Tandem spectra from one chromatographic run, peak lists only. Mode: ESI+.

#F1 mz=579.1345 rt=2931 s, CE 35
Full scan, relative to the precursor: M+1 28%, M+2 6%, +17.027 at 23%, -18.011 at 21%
BEGIN PEAKS
177.1734 / 37.33;
177.9820 / 10.22;
182.0021 / 14.76;
206.8888 / 16.83;
235.1180 / 13.96;
245.1603 / 11.12;
263.8896 / 18.82;
272.7973 / 13.93;
285.2066 / 13.95;
295.0770 / 31.52;
296.3363 / 15.01;
307.9194 / 22.36;
331.1451 / 47.27;
375.0776 / 31.25;
389.2725 / 10.23;
418.3376 / 49.00;
446.4462 / 26.27;
462.2256 / 19.84;
465.4796 / 29.69;
469.4255 / 14.00;
477.1779 / 24.11;
478.8535 / 25.32;
486.9980 / 34.86;
490.0875 / 15.44;
497.1787 / 24.21;
499.3321 / 20.48;
507.7039 / 32.30;
513.3425 / 22.78;
524.0844 / 22.27;
525.3764 / 28.12;
544.3960 / 10.19;
545.4208 / 26.83;
561.4180 / 23.28;
562.3287 / 100.00;
565.0621 / 35.01;
571.0046 / 39.62
END PEAKS

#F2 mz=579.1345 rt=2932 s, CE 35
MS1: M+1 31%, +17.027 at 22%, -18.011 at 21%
BEGIN PEAKS
177.2297 / 71.04;
178.1167 / 46.90;
213.9180 / 13.78;
221.2797 / 14.34;
264.1619 / 13.68;
329.8615 / 29.00;
345.2069 / 37.04;
356.9906 / 16.38;
363.3427 / 21.24;
367.1480 / 43.70;
379.8326 / 21.66;
385.1407 / 23.06;
410.0172 / 41.70;
411.2026 / 23.38;
416.2652 / 8.60;
417.3705 / 56.15;
425.4757 / 11.27;
428.9785 / 30.76;
435.4557 / 9.96;
447.1761 / 76.42;
449.2839 / 22.14;
451.2332 / 49.93;
469.4751 / 27.56;
477.9572 / 54.74;
481.4111 / 27.49;
501.2627 / 30.52;
507.4122 / 17.48;
521.6801 / 19.81;
535.2970 / 94.87;
542.3560 / 10.42;
551.8821 / 91.70;
556.6223 / 26.03;
559.3918 / 11.38;
560.2830 / 100.00;
561.0579 / 76.86;
569.9542 / 96.04
END PEAKS

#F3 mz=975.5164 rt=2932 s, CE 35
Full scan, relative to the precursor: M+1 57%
BEGIN PEAKS
338.7246 / 13.94;
365.1844 / 15.89;
397.0966 / 24.02;
399.3373 / 14.16;
421.3635 / 47.85;
439.2990 / 23.08;
457.2238 / 99.07;
472.2034 / 11.24;
552.1859 / 10.97;
571.8397 / 13.94;
579.3290 / 29.81;
597.2048 / 20.63;
597.8076 / 32.37;
601.2777 / 16.33;
615.3447 / 100.00;
630.7567 / 17.15;
632.3683 / 11.26;
633.3196 / 27.88;
666.3433 / 15.82;
686.3389 / 12.14;
812.8627 / 35.03;
813.5360 / 25.68;
828.2561 / 18.52;
854.2197 / 15.41;
868.0914 / 19.23;
923.6516 / 25.90;
928.8011 / 19.65;
946.3626 / 50.98;
950.5161 / 23.28;
953.8799 / 31.57;
955.5573 / 33.62;
956.5479 / 59.96;
959.4355 / 32.84;
962.5520 / 16.10;
963.9691 / 23.29;
964.8857 / 31.18
END PEAKS

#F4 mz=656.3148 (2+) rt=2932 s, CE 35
BEGIN PEAKS
207.0540 / 52.64;
249.9586 / 10.35;
302.1501 / 9.13;
316.0502 / 4.69;
337.7048 / 28.71;
408.2352 / 7.04;
415.1343 / 48.93;
432.9584 / 14.25;
434.0516 / 6.16;
441.4338 / 7.81;
450.2736 / 5.14;
490.4213 / 8.27;
491.3718 / 4.68;
498.3776 / 12.43;
557.0679 / 6.59;
590.3047 / 37.92;
592.0710 / 6.08;
607.1406 / 16.56;
610.1290 / 7.99;
620.7749 / 98.97;
624.3666 / 21.30;
626.5191 / 7.23;
637.0309 / 8.54;
638.0743 / 68.12;
638.7759 / 100.00;
646.9045 / 33.20;
651.7713 / 14.48;
714.0383 / 48.07;
732.1422 / 32.45;
734.5169 / 19.40;
775.5051 / 13.11;
788.5795 / 14.94;
839.7615 / 16.85;
911.3699 / 5.99;
966.9484 / 5.21;
1023.7756 / 11.71
END PEAKS

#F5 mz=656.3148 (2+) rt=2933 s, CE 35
BEGIN PEAKS
207.0718 / 58.40;
243.1196 / 4.24;
246.2161 / 4.18;
289.1731 / 7.37;
381.7997 / 8.65;
412.5540 / 7.58;
415.1083 / 8.21;
433.3798 / 4.87;
454.2723 / 5.24;
465.7253 / 17.20;
499.4576 / 4.35;
570.9101 / 4.35;
573.4240 / 4.35;
575.4538 / 5.41;
580.6721 / 20.87;
581.6681 / 13.79;
607.0559 / 5.23;
617.0860 / 6.35;
620.1757 / 32.62;
620.9979 / 37.06;
623.7846 / 8.94;
632.3890 / 5.61;
636.5403 / 5.89;
637.4718 / 34.08;
638.5515 / 100.00;
639.3745 / 7.33;
646.7731 / 5.43;
797.7124 / 8.98;
851.9880 / 8.61;
868.4332 / 4.24;
877.0883 / 17.15;
908.9359 / 9.50;
974.9603 / 15.32;
1023.5092 / 7.10;
1024.2394 / 4.01;
1221.1981 / 7.07
END PEAKS

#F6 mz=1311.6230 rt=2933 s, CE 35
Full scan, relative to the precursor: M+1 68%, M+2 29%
BEGIN PEAKS
825.5993 / 41.99;
879.4780 / 29.91;
1074.3311 / 35.30;
1145.8435 / 20.45;
1185.5454 / 55.76;
1203.1719 / 35.89;
1207.7856 / 12.89;
1272.8180 / 31.10;
1283.3844 / 67.48;
1284.6875 / 92.48;
1286.5706 / 100.00;
1292.9423 / 22.16
END PEAKS

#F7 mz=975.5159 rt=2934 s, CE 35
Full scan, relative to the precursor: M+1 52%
BEGIN PEAKS
299.0659 / 5.18;
421.4733 / 52.20;
439.3983 / 26.15;
454.9901 / 6.51;
457.4692 / 50.93;
501.2166 / 4.46;
579.5702 / 11.21;
597.3954 / 49.02;
615.2084 / 100.00;
615.8677 / 6.26;
633.1307 / 43.12;
637.1966 / 7.82;
646.9229 / 5.37;
648.1563 / 7.26;
650.4844 / 19.31;
651.1992 / 8.42;
689.5743 / 7.89;
729.8404 / 18.77;
776.1970 / 12.09;
795.1635 / 5.67;
812.9634 / 57.28;
825.0607 / 8.65;
865.4464 / 10.30;
866.8873 / 4.74;
886.8106 / 6.95;
905.5064 / 6.13;
912.2372 / 13.55;
924.0972 / 29.52;
927.8196 / 11.97;
939.4898 / 8.22;
943.3525 / 12.38;
946.1694 / 14.61;
949.6924 / 6.13;
957.3394 / 7.82;
959.6016 / 41.99;
964.4546 / 12.83
END PEAKS

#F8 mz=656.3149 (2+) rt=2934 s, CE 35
BEGIN PEAKS
207.0463 / 8.95;
222.0542 / 11.40;
279.0206 / 5.56;
295.0277 / 12.28;
310.8430 / 10.14;
331.2004 / 14.79;
350.9459 / 5.56;
383.1015 / 5.98;
414.5287 / 11.83;
432.4462 / 17.85;
476.3604 / 8.00;
486.3001 / 8.12;
487.0842 / 4.26;
490.9803 / 4.26;
596.4453 / 8.12;
620.9691 / 100.00;
621.5927 / 3.24;
633.3161 / 25.81;
636.9577 / 10.11;
637.5718 / 10.27;
638.7525 / 53.03;
639.6281 / 20.30;
768.7845 / 14.84;
777.3261 / 11.25;
777.9979 / 15.81;
904.7590 / 11.13;
1218.7885 / 4.25
END PEAKS

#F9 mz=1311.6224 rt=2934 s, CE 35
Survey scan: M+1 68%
BEGIN PEAKS
500.3864 / 9.00;
649.6088 / 12.70;
678.0754 / 6.90;
780.9771 / 6.31;
829.3849 / 27.51;
879.2789 / 37.94;
1087.5457 / 8.62;
1152.7996 / 7.29;
1161.7681 / 24.28;
1185.4498 / 29.00;
1224.3354 / 100.00;
1249.7643 / 8.65;
1272.8623 / 11.93;
1279.0127 / 25.76;
1293.2578 / 97.46
END PEAKS

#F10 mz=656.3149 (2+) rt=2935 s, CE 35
BEGIN PEAKS
192.8763 / 3.95;
206.9667 / 28.32;
250.4341 / 4.01;
327.4104 / 4.03;
347.2560 / 8.61;
375.2468 / 3.82;
397.2747 / 4.89;
406.4769 / 6.23;
415.0785 / 46.75;
428.4716 / 8.14;
441.0878 / 14.28;
491.5071 / 10.24;
493.8582 / 8.14;
496.7864 / 7.62;
497.8975 / 5.81;
551.1591 / 3.66;
567.5470 / 6.45;
574.9404 / 4.13;
592.7940 / 11.46;
607.0865 / 6.27;
608.4396 / 10.96;
613.4522 / 9.20;
620.7001 / 46.48;
621.5263 / 8.63;
630.4164 / 5.25;
632.3388 / 9.98;
638.1716 / 100.00;
639.0236 / 35.72;
639.6860 / 5.87;
642.2336 / 4.34;
712.2176 / 17.71;
813.4940 / 8.15;
888.6599 / 20.21;
909.3110 / 9.60;
975.1893 / 36.06;
1022.8638 / 4.13
END PEAKS

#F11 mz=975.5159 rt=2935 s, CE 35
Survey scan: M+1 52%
BEGIN PEAKS
384.0629 / 19.53;
409.4305 / 33.54;
421.4178 / 38.67;
439.2442 / 75.83;
457.3933 / 91.06;
458.3960 / 75.44;
579.4208 / 19.85;
597.5987 / 64.79;
598.6004 / 42.33;
615.3433 / 99.27;
616.3347 / 21.64;
633.1370 / 43.75;
633.8309 / 30.49;
808.0665 / 37.45;
813.1913 / 16.47;
844.5705 / 12.07;
870.6542 / 12.62;
907.4625 / 22.63;
908.8330 / 15.87;
911.2430 / 35.82;
915.2510 / 47.63;
925.1535 / 12.89;
927.6215 / 57.52;
932.3209 / 33.25;
933.9185 / 74.41;
938.0507 / 26.25;
940.1735 / 33.67;
944.1856 / 100.00;
946.0815 / 24.49;
948.7741 / 40.89;
951.2499 / 28.61;
952.0896 / 96.83;
954.5450 / 25.90;
956.6636 / 46.07;
960.7136 / 92.72;
961.6411 / 27.12
END PEAKS

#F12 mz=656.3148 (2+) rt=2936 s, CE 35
BEGIN PEAKS
207.0443 / 31.18;
235.8101 / 4.84;
307.3358 / 6.12;
397.4739 / 8.47;
401.3263 / 5.98;
414.3180 / 4.22;
415.0629 / 30.88;
432.9194 / 10.60;
441.0678 / 25.42;
443.1441 / 6.41;
476.1519 / 9.74;
482.6688 / 4.68;
492.2038 / 5.44;
504.2395 / 5.63;
569.3253 / 9.20;
613.4227 / 7.61;
617.3323 / 11.76;
621.1270 / 100.00;
624.0587 / 9.33;
626.0845 / 5.04;
636.5444 / 5.75;
637.3105 / 18.30;
638.1356 / 77.98;
638.7631 / 54.25;
641.7923 / 14.58;
642.7203 / 7.85;
813.4202 / 6.60;
841.2110 / 4.46;
869.6188 / 7.95;
896.0389 / 4.51;
945.2583 / 7.54;
975.0374 / 14.31;
1034.2246 / 5.31;
1062.3939 / 7.38;
1106.8494 / 7.02;
1229.0652 / 7.10
END PEAKS

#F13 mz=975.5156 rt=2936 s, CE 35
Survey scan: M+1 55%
BEGIN PEAKS
365.2232 / 6.38;
421.2288 / 26.54;
439.2837 / 19.63;
440.3384 / 14.05;
457.3274 / 100.00;
458.3140 / 19.20;
501.4024 / 14.75;
579.2891 / 7.09;
597.4151 / 22.41;
598.0989 / 7.53;
615.0245 / 84.96;
615.6817 / 29.81;
616.3300 / 10.24;
633.0484 / 58.84;
651.2070 / 14.25;
682.3976 / 9.16;
746.5705 / 9.39;
778.5468 / 10.07;
813.2664 / 15.87;
814.0908 / 29.52;
816.9608 / 17.49;
833.6400 / 12.78;
847.2510 / 7.13;
884.1220 / 29.27;
904.0338 / 37.74;
917.4927 / 19.49;
923.1320 / 38.89;
936.0909 / 26.05;
939.8697 / 16.99;
942.6204 / 8.28;
950.4788 / 28.12;
953.5085 / 13.38;
956.5427 / 13.77;
962.0717 / 64.84;
965.0438 / 36.21;
968.4993 / 12.65
END PEAKS

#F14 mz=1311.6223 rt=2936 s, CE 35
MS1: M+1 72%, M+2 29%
BEGIN PEAKS
685.2689 / 5.29;
728.0922 / 7.67;
735.5596 / 7.71;
825.6973 / 8.69;
923.3704 / 28.93;
926.9014 / 15.65;
1063.6106 / 7.72;
1081.4684 / 9.64;
1162.6273 / 9.00;
1185.4291 / 34.89;
1186.4521 / 44.75;
1203.0331 / 36.21;
1207.9102 / 5.30;
1230.7462 / 100.00;
1231.6772 / 29.93;
1235.8119 / 45.26;
1249.9608 / 6.10;
1251.0540 / 44.85;
1258.7454 / 8.64;
1267.2136 / 32.20;
1290.5203 / 26.15;
1297.0404 / 11.89;
1298.3887 / 26.93
END PEAKS

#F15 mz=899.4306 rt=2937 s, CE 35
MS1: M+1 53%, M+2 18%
BEGIN PEAKS
564.2770 / 7.17;
582.2900 / 9.98;
701.1696 / 4.38;
722.1968 / 4.20;
724.3419 / 5.91;
740.3023 / 3.98;
750.3154 / 100.00;
768.2729 / 59.23;
864.3785 / 3.71;
881.3040 / 23.73
END PEAKS

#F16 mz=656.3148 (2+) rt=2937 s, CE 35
BEGIN PEAKS
207.2149 / 39.31;
242.2814 / 30.42;
297.3320 / 16.87;
311.3929 / 27.54;
416.0063 / 29.54;
480.2932 / 12.83;
497.9331 / 36.47;
507.2309 / 47.92;
516.2197 / 23.61;
525.2070 / 11.85;
525.9481 / 100.00;
552.5789 / 66.36;
592.1611 / 31.98;
593.0799 / 38.40;
593.8416 / 9.88;
608.1641 / 16.86;
611.7717 / 97.17;
629.5059 / 15.84;
639.2579 / 69.82;
648.0346 / 25.46;
783.3849 / 20.56;
793.8563 / 34.69;
885.6035 / 75.29
END PEAKS

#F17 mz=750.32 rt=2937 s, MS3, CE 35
BEGIN PEAKS
270.2369 / 7.73;
384.1941 / 4.43;
436.0418 / 4.34;
459.1556 / 4.26;
481.3153 / 10.88;
532.2508 / 3.98;
542.2440 / 12.45;
547.3956 / 17.83;
564.1552 / 100.00;
570.3788 / 9.18;
587.2521 / 10.05;
610.3306 / 4.86;
621.4821 / 6.47;
661.5217 / 3.30;
688.3715 / 3.69;
705.3499 / 15.45;
706.4868 / 90.77;
722.3271 / 37.01;
732.3381 / 5.21;
733.3347 / 3.18
END PEAKS

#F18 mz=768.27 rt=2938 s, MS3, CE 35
BEGIN PEAKS
724.3928 / 7.46;
740.3625 / 5.55;
750.2941 / 100.00
END PEAKS

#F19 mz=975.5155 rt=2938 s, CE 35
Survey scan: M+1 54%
BEGIN PEAKS
382.2617 / 13.29;
390.1317 / 6.99;
421.1431 / 13.34;
436.7939 / 15.99;
439.1921 / 18.76;
440.3683 / 10.14;
457.4485 / 18.97;
473.2954 / 10.30;
559.7415 / 9.62;
579.8024 / 6.80;
615.3639 / 100.00;
616.5595 / 53.61;
633.2748 / 14.17;
652.0940 / 6.18;
793.5922 / 6.46;
794.8640 / 30.37;
842.3565 / 12.95;
843.6141 / 18.90;
853.5197 / 20.75;
893.8702 / 28.98;
901.1400 / 15.70;
923.3387 / 32.40;
925.4868 / 9.80;
927.2140 / 12.59;
928.3014 / 48.39;
930.1257 / 11.76;
945.1821 / 46.00;
947.6555 / 13.75;
951.3427 / 40.21;
952.2249 / 38.45;
958.2344 / 9.18;
959.5392 / 9.60;
960.3674 / 25.81;
963.8069 / 24.02;
965.0704 / 12.76;
965.6765 / 9.19
END PEAKS

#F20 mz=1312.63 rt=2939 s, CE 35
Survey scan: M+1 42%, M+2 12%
BEGIN PEAKS
477.2564 / 35.86;
633.4819 / 26.61;
879.6687 / 6.90;
925.3743 / 32.71;
1029.2654 / 11.26;
1061.0062 / 13.16;
1111.8458 / 43.60;
1179.5989 / 39.01;
1185.5244 / 22.39;
1186.5076 / 33.72;
1230.2905 / 48.49;
1258.8434 / 33.64;
1264.7756 / 68.65;
1265.9753 / 42.29;
1297.0940 / 100.00
END PEAKS

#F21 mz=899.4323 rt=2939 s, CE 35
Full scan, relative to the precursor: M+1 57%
BEGIN PEAKS
564.2029 / 6.82;
582.2547 / 11.70;
701.2466 / 3.96;
724.3016 / 4.55;
740.3042 / 4.92;
749.7436 / 5.18;
750.3780 / 100.00;
768.2319 / 51.12;
864.3083 / 3.34;
881.3353 / 26.95
END PEAKS

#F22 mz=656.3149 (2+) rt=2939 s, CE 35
BEGIN PEAKS
250.9258 / 11.35;
255.3806 / 24.67;
269.6317 / 15.93;
291.1873 / 22.83;
355.2097 / 30.37;
368.4027 / 44.90;
370.2380 / 17.09;
415.3245 / 21.69;
427.3958 / 32.71;
437.4959 / 18.25;
475.2242 / 18.05;
575.0833 / 51.42;
579.4133 / 48.95;
589.6257 / 27.03;
595.4971 / 41.53;
600.3434 / 92.53;
614.7554 / 40.09;
615.9796 / 12.78;
622.4877 / 18.30;
625.5080 / 62.65;
639.2786 / 100.00;
640.7960 / 70.02;
741.6791 / 28.56;
755.6542 / 35.40;
823.4717 / 32.71;
847.3646 / 71.68;
867.4792 / 54.88;
881.4414 / 29.71;
955.6570 / 40.06;
1025.4578 / 56.79;
1133.0388 / 12.48
END PEAKS

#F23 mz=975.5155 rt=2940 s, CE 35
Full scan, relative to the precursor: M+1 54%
BEGIN PEAKS
347.1159 / 15.31;
365.9673 / 6.44;
408.8535 / 4.30;
421.3074 / 3.11;
457.0987 / 14.29;
459.4667 / 7.38;
502.9620 / 5.76;
506.3422 / 3.36;
512.3625 / 5.77;
555.2775 / 11.28;
575.7779 / 17.65;
590.2740 / 6.67;
598.9333 / 15.53;
615.0901 / 10.78;
633.9647 / 27.44;
692.5673 / 11.72;
729.2643 / 27.42;
770.7056 / 6.65;
779.3212 / 3.40;
880.3275 / 7.94;
887.7369 / 3.35;
897.2488 / 5.49;
911.9634 / 3.59;
919.5848 / 30.91;
921.1031 / 18.08;
926.8364 / 26.81;
933.7181 / 4.73;
941.3889 / 7.01;
949.4163 / 21.89;
951.6329 / 3.10;
954.8578 / 5.73;
958.9199 / 5.07;
965.9221 / 19.63;
966.7012 / 100.00
END PEAKS

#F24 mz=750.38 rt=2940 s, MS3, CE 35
BEGIN PEAKS
247.2799 / 3.65;
270.2059 / 16.13;
372.6221 / 3.59;
405.3362 / 4.41;
433.3140 / 4.24;
436.2983 / 5.52;
453.2617 / 4.08;
459.0920 / 5.34;
481.1083 / 7.95;
515.1509 / 4.90;
525.3185 / 4.10;
526.3845 / 5.72;
532.2463 / 6.13;
542.3027 / 21.12;
547.3618 / 8.70;
564.2374 / 100.00;
570.4614 / 4.56;
587.0712 / 10.96;
688.3782 / 9.36;
705.2263 / 26.44;
706.4588 / 82.91;
722.2790 / 35.13;
732.2964 / 9.81
END PEAKS

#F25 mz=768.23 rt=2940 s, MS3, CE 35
BEGIN PEAKS
722.0986 / 4.75;
724.4531 / 11.05;
740.3970 / 6.50;
750.2992 / 100.00
END PEAKS

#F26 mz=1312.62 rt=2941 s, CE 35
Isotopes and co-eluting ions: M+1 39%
BEGIN PEAKS
469.3258 / 8.90;
485.8097 / 19.14;
560.1838 / 6.98;
1123.6211 / 10.86;
1167.7898 / 39.79;
1168.4651 / 10.59;
1181.6276 / 32.30;
1185.4712 / 36.79;
1186.5848 / 23.96;
1200.2258 / 19.01;
1220.6392 / 100.00;
1223.1428 / 36.57;
1224.2201 / 14.06;
1224.8904 / 22.28;
1235.8352 / 66.55;
1251.1622 / 14.04
END PEAKS

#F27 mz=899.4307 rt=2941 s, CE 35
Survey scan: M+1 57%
BEGIN PEAKS
564.1526 / 4.84;
582.2434 / 10.88;
701.3838 / 4.45;
719.2563 / 4.52;
724.3585 / 4.37;
740.2910 / 7.45;
750.2773 / 100.00;
768.1943 / 55.76;
864.1147 / 7.13;
881.3976 / 23.61
END PEAKS

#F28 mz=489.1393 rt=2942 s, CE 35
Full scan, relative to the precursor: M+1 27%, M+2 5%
BEGIN PEAKS
285.1090 / 100.00
END PEAKS

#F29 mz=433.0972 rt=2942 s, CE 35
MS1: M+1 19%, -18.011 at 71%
BEGIN PEAKS
271.0855 / 100.00;
415.1305 / 6.43
END PEAKS

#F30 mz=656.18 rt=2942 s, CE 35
BEGIN PEAKS
201.2373 / 6.66;
207.1670 / 6.96;
262.8528 / 11.99;
332.8682 / 4.13;
343.3713 / 4.87;
357.2997 / 14.56;
382.7780 / 3.58;
414.8256 / 8.39;
417.2792 / 11.05;
418.3282 / 8.76;
434.5240 / 7.19;
448.8001 / 14.49;
455.4162 / 9.87;
489.1672 / 6.35;
490.1051 / 10.03;
498.3430 / 4.32;
501.0010 / 4.68;
515.7050 / 3.57;
524.5021 / 5.79;
543.1360 / 5.79;
556.8338 / 24.46;
566.8226 / 6.87;
582.6160 / 28.15;
597.0324 / 20.69;
607.3960 / 29.74;
615.1048 / 4.59;
620.2369 / 48.71;
621.0203 / 100.00;
624.1643 / 8.04;
629.4244 / 10.80;
633.1334 / 12.68;
637.2734 / 4.59;
638.0692 / 44.95;
638.8902 / 48.71;
642.0367 / 19.26;
646.3730 / 37.45
END PEAKS

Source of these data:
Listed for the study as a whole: food metagenome, blank sample
MS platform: LTQ-FT (Thermo Fisher Scientific)
Sample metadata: organism: food metagenome; food: Tofu
Dataset: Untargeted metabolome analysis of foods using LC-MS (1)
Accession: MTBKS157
